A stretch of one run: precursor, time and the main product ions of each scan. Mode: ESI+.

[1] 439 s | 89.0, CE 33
61.0;161 88.9;1000

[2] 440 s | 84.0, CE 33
82.8;26 83.8;1000

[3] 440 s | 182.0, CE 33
133.1;524 134.0;1000 135.0;354 136.1;52 163.2;78 163.9;139

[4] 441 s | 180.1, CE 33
132.1;98 133.1;587 134.1;641 135.1;178 151.0;40 160.9;119 162.0;175 163.0;1000

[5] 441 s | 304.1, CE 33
199.1;201 286.2;130 286.9;1000

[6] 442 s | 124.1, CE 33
67.9;54 106.0;48 106.9;1000 123.9;689

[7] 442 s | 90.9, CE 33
61.8;19 72.0;10 72.9;96 90.8;1000

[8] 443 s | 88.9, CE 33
60.7;106 88.9;1000

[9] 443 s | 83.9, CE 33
83.0;20 83.9;1000

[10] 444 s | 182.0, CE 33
133.2;623 134.0;1000 135.0;390 136.1;58 163.3;104 164.0;219 165.1;44

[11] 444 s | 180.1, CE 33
131.9;113 133.0;840 134.0;1000 134.9;225 151.1;50 160.9;94 162.0;223 163.0;912

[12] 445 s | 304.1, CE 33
199.1;191 286.8;1000

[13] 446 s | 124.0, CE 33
67.9;57 106.8;1000 123.9;717

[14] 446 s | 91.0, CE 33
72.0;21 73.0;152 90.9;1000

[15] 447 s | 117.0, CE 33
60.9;145 69.9;51 74.0;49 83.8;1000 84.9;100 88.0;65 88.9;50 98.0;70 99.0;262 100.0;92 117.1;472

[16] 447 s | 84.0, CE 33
82.9;22 83.9;1000

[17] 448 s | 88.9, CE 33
60.8;138 88.9;1000

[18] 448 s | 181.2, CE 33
132.1;56 133.0;557 134.0;1000 135.0;289 162.1;65 163.1;216

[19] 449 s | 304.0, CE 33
199.2;258 286.4;330 287.0;1000

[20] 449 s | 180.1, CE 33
123.1;48 131.9;118 133.1;738 134.0;789 135.0;186 151.0;44 161.1;114 162.1;220 163.1;1000

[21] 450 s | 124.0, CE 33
67.9;50 106.9;1000 124.0;775

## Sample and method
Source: Nicotiana tabacum
Strain: White Burley
Method: LC-MS positive ion mode, Thermo LTQ
Material: leaf
Study: M-CMV infected Nicotiana tabacum
